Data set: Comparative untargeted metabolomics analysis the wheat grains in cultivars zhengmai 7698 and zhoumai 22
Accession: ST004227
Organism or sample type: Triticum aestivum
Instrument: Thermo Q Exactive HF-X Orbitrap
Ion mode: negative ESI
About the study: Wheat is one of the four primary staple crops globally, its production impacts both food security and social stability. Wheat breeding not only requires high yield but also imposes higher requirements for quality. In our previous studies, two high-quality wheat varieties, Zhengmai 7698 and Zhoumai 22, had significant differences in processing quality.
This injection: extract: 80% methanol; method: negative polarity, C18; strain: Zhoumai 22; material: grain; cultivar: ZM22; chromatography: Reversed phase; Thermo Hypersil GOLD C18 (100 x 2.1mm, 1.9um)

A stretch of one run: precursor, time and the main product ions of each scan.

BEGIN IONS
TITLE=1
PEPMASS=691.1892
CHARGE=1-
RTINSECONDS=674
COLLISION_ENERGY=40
351.257 37
350.055 29
301.003 100
283.261 33
133.899 29
112.985 89
53.924 25
END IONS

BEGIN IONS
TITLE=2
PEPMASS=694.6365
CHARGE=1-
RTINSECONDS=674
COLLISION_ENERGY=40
694.638 100
351.368 21
349.351 23
338.880 11
301.016 28
300.973 55
280.240 19
279.238 11
277.221 19
152.996 24
116.066 10
96.970 11
85.075 10
78.959 41
78.954 11
END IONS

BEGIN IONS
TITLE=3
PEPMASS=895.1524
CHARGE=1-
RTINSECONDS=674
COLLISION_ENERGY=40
817.456 15
710.531 18
631.809 12
527.631 16
382.875 13
358.390 13
351.734 13
319.096 13
300.993 100
273.761 14
259.928 13
235.062 14
188.167 12
END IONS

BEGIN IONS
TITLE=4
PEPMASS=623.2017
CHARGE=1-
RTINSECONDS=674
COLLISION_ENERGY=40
508.439 12
497.334 12
351.257 44
300.978 37
283.268 31
180.974 17
114.937 13
112.984 100
107.988 14
END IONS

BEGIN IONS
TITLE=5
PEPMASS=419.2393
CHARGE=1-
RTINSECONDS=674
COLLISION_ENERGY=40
373.313 14
351.252 100
301.001 20
283.264 69
112.985 58
END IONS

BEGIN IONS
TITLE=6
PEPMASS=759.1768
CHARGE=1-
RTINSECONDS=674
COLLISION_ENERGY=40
709.520 28
671.472 19
656.646 12
511.244 13
391.231 14
330.989 12
300.990 100
279.236 26
255.233 79
191.220 12
152.995 60
112.986 35
78.958 59
63.892 11
END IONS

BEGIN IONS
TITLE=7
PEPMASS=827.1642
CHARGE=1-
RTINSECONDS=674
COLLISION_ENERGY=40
709.730 30
709.609 39
511.107 21
301.017 36
300.975 100
279.237 53
241.872 20
119.989 19
112.985 40
END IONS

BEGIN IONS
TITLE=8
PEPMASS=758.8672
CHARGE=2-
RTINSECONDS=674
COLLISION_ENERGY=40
851.127 3
712.543 5
709.945 9
671.467 66
487.229 5
409.234 4
391.227 16
351.252 7
300.989 27
283.265 5
279.233 27
255.233 100
248.959 5
180.971 3
152.995 45
112.984 15
END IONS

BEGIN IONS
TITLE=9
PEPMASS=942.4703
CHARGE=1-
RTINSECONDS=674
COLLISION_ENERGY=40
738.533 46
483.992 41
426.238 37
300.979 100
125.045 32
90.923 29
END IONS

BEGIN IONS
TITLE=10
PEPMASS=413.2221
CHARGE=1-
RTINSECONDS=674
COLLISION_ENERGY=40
413.222 100
397.188 2
392.997 2
385.223 3
383.212 12
381.195 7
300.999 3
295.302 2
283.263 4
174.914 2
172.976 4
160.976 8
146.960 9
118.965 7
116.927 2
END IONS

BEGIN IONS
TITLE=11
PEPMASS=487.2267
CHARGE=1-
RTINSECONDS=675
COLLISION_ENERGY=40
465.652 3
419.245 7
351.251 100
301.004 7
300.968 3
283.264 80
283.232 3
214.970 17
214.944 12
180.974 8
112.984 96
END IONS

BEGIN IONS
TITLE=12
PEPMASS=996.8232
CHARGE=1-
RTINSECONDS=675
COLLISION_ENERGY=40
869.541 15
710.156 36
710.023 16
301.005 100
281.755 15
223.931 14
101.140 14
END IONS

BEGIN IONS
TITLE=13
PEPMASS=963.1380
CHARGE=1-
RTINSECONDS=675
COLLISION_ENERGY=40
424.928 9
300.982 29
290.317 9
214.851 100
END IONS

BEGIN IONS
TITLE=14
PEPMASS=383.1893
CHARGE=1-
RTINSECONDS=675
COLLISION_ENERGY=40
383.189 100
369.255 16
341.258 4
337.347 30
302.990 5
300.988 26
283.266 7
178.962 35
151.125 4
116.927 69
115.920 18
110.975 71
100.933 5
99.925 34
58.888 3
51.949 4
END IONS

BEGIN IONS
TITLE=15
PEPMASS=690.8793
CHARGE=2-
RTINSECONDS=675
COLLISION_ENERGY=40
1322.899 15
1110.905 15
965.482 15
873.563 15
814.991 14
575.617 13
555.216 24
511.753 13
487.227 40
419.240 18
351.252 45
301.002 47
300.946 13
283.264 46
248.960 43
221.690 18
221.669 35
174.271 12
165.362 12
141.151 12
112.985 100
101.502 16
END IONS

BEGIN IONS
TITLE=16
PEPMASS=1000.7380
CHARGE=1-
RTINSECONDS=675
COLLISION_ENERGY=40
1000.738 58
301.000 6
279.233 100
279.200 4
78.958 14
END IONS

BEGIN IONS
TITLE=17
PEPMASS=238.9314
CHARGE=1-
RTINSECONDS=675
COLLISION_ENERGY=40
223.028 100
223.005 4
216.858 5
102.956 34
91.021 7
74.990 4
END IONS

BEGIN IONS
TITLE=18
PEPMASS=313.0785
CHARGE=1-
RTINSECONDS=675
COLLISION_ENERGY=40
301.006 26
292.989 6
264.986 7
176.960 5
163.969 4
116.957 5
93.001 9
92.105 5
91.021 100
89.879 5
74.990 32
73.095 5
END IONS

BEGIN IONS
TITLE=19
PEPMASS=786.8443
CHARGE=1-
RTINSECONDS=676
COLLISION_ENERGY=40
710.268 38
673.281 22
449.315 18
417.513 16
393.263 21
300.976 100
116.125 17
90.095 15
63.033 16
END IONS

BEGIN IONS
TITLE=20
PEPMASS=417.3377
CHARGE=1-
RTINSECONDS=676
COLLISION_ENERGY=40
417.338 100
300.996 20
291.139 3
281.248 5
123.044 70
110.974 12
102.956 5
81.033 22
END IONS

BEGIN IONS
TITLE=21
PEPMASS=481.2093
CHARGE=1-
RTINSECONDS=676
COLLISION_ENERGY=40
413.222 100
383.219 10
336.190 9
301.012 10
300.974 13
213.989 8
213.955 30
213.913 44
213.875 10
174.955 43
160.978 8
146.962 22
118.965 9
54.952 8
52.068 7
END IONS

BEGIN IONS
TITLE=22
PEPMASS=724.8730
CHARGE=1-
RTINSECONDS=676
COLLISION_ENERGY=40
300.986 24
217.564 100
141.451 13
112.985 30
89.284 16
88.720 13
62.381 18
END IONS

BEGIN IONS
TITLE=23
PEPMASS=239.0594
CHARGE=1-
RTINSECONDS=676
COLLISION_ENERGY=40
223.028 100
102.956 35
91.021 8
74.990 5
END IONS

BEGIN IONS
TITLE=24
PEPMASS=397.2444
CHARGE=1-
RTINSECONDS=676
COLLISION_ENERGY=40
397.244 100
369.249 45
341.254 35
339.240 12
321.231 3
300.987 16
283.296 2
283.264 20
192.928 9
146.924 8
96.960 2
90.932 9
61.005 2
END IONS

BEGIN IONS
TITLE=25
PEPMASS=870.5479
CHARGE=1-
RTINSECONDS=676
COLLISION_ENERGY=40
710.263 25
580.696 17
496.227 17
405.071 16
300.983 100
159.195 18
112.985 22
95.089 19
END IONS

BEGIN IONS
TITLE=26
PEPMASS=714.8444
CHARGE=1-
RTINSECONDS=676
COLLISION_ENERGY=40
710.097 33
345.329 14
300.983 100
255.235 32
62.907 12
END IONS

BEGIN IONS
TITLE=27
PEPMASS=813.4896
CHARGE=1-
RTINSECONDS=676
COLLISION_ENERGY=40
711.343 35
529.120 24
301.004 100
279.234 34
74.081 23
57.011 20
END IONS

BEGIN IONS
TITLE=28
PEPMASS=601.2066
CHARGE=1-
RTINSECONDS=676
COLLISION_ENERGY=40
465.239 17
397.249 26
300.991 100
176.164 13
END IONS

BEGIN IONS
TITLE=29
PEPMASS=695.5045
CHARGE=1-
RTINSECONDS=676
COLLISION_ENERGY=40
433.241 16
415.226 44
301.002 25
279.233 100
263.884 6
152.995 57
115.920 6
106.990 5
96.969 7
91.909 5
78.958 52
70.943 5
END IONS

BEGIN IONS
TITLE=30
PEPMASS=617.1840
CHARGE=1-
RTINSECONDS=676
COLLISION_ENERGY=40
588.292 45
413.225 63
300.985 100
269.997 48
187.932 43
146.962 66
109.069 41
END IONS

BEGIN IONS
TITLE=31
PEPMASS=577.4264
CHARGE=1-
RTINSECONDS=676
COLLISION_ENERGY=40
577.427 100
562.403 22
510.902 1
506.313 1
451.459 1
384.150 1
338.704 1
304.913 2
300.995 7
269.250 1
193.049 1
177.018 5
175.040 2
174.955 2
162.125 1
160.017 2
146.961 1
134.037 1
133.028 30
110.974 1
105.034 4
78.958 1
77.039 1
END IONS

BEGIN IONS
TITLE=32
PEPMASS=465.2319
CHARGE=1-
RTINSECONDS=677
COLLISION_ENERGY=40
397.244 100
369.250 36
341.260 22
301.002 40
283.268 9
158.979 33
146.923 10
130.984 23
114.989 10
END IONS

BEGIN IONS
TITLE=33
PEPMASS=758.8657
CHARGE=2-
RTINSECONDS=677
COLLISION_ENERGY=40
1183.297 5
819.532 5
712.541 6
671.466 64
487.221 7
438.502 4
433.870 5
409.236 5
391.227 14
351.256 5
300.983 10
283.264 5
279.232 27
256.236 4
255.233 100
215.597 39
152.995 56
112.984 18
104.609 4
END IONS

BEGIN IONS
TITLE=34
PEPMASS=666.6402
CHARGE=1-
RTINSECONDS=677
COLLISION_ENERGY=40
666.645 100
649.783 14
422.406 15
367.365 16
301.034 14
300.973 18
300.956 18
267.237 26
216.912 17
190.202 12
109.881 13
END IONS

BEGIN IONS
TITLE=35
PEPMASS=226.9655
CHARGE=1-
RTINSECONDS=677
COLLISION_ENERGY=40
158.978 100
158.957 3
130.983 77
114.988 18
102.988 12
86.993 8
70.998 4
END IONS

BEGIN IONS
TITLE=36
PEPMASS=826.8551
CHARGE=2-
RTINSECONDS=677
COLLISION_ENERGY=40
766.537 84
762.437 15
710.849 23
457.812 15
301.004 65
279.233 100
201.905 13
140.065 14
121.080 14
END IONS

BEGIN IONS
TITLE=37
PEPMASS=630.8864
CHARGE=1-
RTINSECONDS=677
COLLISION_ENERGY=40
382.096 19
301.002 100
273.220 19
225.987 18
93.062 20
END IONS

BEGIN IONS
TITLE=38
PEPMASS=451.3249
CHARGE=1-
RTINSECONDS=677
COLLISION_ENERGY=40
451.325 100
383.359 5
337.189 11
323.174 12
300.980 14
214.870 16
214.844 44
178.964 24
178.949 7
110.975 41
79.957 4
END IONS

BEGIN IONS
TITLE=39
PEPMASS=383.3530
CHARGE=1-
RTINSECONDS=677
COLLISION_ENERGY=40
383.354 100
369.254 20
341.260 8
337.346 22
310.008 5
301.009 23
300.967 12
178.965 47
178.949 12
150.955 7
116.927 35
115.920 10
110.975 92
99.925 17
97.908 5
73.951 5
70.917 4
69.002 4
END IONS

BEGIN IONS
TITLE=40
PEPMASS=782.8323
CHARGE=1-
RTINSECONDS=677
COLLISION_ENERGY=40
710.169 33
596.833 32
309.839 35
301.002 100
END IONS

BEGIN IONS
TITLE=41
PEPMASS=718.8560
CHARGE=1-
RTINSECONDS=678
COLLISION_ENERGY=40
710.052 37
411.389 17
301.001 100
284.068 16
272.013 15
255.236 33
174.883 14
72.881 16
END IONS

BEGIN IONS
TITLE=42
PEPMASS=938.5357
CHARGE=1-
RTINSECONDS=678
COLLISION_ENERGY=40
710.517 30
710.384 24
300.978 100
112.985 36
END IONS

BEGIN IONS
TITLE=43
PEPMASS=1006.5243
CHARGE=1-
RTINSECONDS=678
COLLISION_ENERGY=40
996.184 21
785.671 22
710.179 24
301.050 18
300.988 100
273.959 19
242.747 20
112.985 40
END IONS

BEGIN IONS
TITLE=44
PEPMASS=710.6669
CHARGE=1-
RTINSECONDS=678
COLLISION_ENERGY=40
710.676 82
612.364 19
546.729 22
507.456 18
411.392 23
365.384 39
300.995 25
280.239 36
279.235 42
220.071 100
99.027 16
END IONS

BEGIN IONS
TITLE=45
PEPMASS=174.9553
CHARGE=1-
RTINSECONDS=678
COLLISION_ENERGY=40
174.955 17
160.976 5
146.960 100
118.965 32
END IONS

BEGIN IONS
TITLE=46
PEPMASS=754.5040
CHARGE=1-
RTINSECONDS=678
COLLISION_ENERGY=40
710.643 85
405.304 31
317.006 29
301.013 99
300.969 100
295.233 40
279.235 36
277.220 33
148.811 26
130.059 23
84.056 27
79.071 27
78.959 26
END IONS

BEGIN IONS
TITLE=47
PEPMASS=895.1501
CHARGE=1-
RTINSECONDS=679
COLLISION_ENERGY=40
536.039 13
300.987 26
216.334 100
212.889 12
148.468 11
144.314 11
113.398 11
109.247 10
85.658 10
69.626 11
63.191 10
62.393 15
END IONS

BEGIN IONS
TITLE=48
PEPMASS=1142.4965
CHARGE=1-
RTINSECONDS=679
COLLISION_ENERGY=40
956.366 11
712.915 20
524.739 10
508.292 9
465.514 11
301.022 14
300.981 100
200.843 9
159.082 11
112.986 10
93.981 9
END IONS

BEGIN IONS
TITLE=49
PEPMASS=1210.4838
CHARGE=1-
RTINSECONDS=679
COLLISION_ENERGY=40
712.819 23
301.029 46
300.971 100
281.354 26
248.959 25
END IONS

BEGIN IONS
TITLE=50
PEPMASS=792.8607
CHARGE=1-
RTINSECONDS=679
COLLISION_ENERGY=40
494.714 26
300.990 40
219.756 100
131.860 23
121.100 29
END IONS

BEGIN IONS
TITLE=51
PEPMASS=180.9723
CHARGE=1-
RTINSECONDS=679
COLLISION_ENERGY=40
149.009 5
112.984 100
END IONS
